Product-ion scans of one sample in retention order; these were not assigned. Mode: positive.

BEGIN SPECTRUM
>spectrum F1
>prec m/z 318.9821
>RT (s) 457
m/z (Th),Rel. Int. %
290.073,100
287.098,39
189.986,31
162.009,26
289.045,9
288.132,8
159.992,8
272.016,8
259.130,8
299.053,8
300.202,6
269.161,5
301.292,4
301.109,4
281.275,4
312.084,3
219.063,3
248.241,3
END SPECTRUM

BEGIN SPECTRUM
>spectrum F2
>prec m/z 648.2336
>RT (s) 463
m/z (Th),Rel. Int. %
391.925,100
392.945,28
350.141,22
334.984,21
364.955,15
362.915,11
489.001,9
521.052,8
520.013,8
465.097,8
617.049,7
394.008,7
333.995,7
282.007,6
360.931,6
361.944,6
365.902,6
320.068,4
END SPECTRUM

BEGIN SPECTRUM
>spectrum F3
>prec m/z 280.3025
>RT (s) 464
m/z (Th),Rel. Int. %
180.072,100
182.043,12
153.034,12
252.165,5
136.069,4
148.047,4
154.110,4
120.123,4
181.072,3
207.078,3
168.058,2
162.065,2
220.108,2
230.082,2
123.061,2
249.093,2
263.111,2
END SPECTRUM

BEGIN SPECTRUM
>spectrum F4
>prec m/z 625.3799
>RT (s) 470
m/z (Th),Rel. Int. %
589.160,100
279.123,58
590.112,26
280.093,9
591.204,8
542.157,7
607.189,7
588.612,7
354.160,6
311.068,6
223.122,6
571.180,5
493.163,4
507.177,4
393.144,2
355.187,2
475.177,2
END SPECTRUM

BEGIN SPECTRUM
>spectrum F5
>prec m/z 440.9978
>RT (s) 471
m/z (Th),Rel. Int. %
405.265,100
423.232,80
265.149,53
387.233,47
335.188,40
243.089,39
421.240,36
283.174,35
406.246,33
247.167,29
317.217,23
424.214,19
299.126,18
422.208,17
369.242,17
223.125,16
205.174,14
388.239,13
END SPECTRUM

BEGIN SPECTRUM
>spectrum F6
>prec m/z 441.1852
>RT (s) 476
m/z (Th),Rel. Int. %
421.245,100
423.272,67
422.263,45
405.270,32
403.235,21
281.128,21
391.229,20
279.141,18
335.144,17
424.330,16
393.235,14
387.266,12
265.160,11
283.127,11
404.259,11
253.185,9
299.200,8
351.188,8
END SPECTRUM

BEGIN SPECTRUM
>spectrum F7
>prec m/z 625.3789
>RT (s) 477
m/z (Th),Rel. Int. %
589.144,100
609.243,61
279.088,60
577.164,53
607.160,52
590.214,39
507.156,31
437.177,30
606.228,28
595.229,24
498.236,23
608.089,23
421.191,22
493.129,22
527.162,22
311.146,20
591.272,19
423.184,19
END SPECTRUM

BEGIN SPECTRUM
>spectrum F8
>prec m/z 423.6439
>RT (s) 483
m/z (Th),Rel. Int. %
405.213,100
407.223,43
406.224,36
335.138,32
353.143,28
281.157,24
283.146,20
223.104,20
404.216,18
351.225,17
291.176,17
339.088,16
295.157,16
265.157,15
317.193,15
267.131,15
271.187,14
377.305,13
END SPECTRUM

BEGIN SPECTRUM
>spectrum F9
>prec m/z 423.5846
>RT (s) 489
m/z (Th),Rel. Int. %
405.226,100
227.154,29
406.242,27
387.255,22
265.142,18
353.194,11
283.173,11
263.143,9
335.217,8
228.151,7
407.273,6
317.164,6
271.124,5
217.155,5
299.218,5
243.118,5
375.246,5
321.227,5
END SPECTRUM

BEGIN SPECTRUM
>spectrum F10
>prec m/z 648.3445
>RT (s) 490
m/z (Th),Rel. Int. %
391.941,100
392.938,36
364.925,32
334.975,24
333.986,13
611.232,12
629.180,12
619.151,10
631.235,10
363.018,10
617.070,8
521.024,7
360.950,7
361.968,6
630.224,6
522.054,6
292.134,6
519.947,5
END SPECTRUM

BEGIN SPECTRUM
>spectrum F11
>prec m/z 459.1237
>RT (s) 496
m/z (Th),Rel. Int. %
441.235,100
439.256,47
442.254,25
423.234,15
440.281,13
207.092,9
405.285,6
301.138,6
393.253,6
421.244,5
424.179,3
265.135,3
267.210,3
403.259,3
241.106,3
283.152,3
279.125,3
353.140,2
END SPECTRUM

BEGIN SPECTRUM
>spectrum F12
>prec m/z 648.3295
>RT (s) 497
m/z (Th),Rel. Int. %
391.944,100
392.888,38
334.986,25
630.135,21
629.157,17
364.958,15
631.217,14
611.221,13
613.193,13
612.195,13
489.004,13
368.093,11
362.043,10
333.924,9
362.958,9
617.154,8
290.136,7
352.013,7
END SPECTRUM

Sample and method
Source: Fungi
Instrument: amaZon X
Preparation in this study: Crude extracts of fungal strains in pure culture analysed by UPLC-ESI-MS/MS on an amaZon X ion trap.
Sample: setting: root endosphere isolate; material: crude extract of pure fungal culture; method: UPLC-ESI-MS/MS, amaZon X
Study: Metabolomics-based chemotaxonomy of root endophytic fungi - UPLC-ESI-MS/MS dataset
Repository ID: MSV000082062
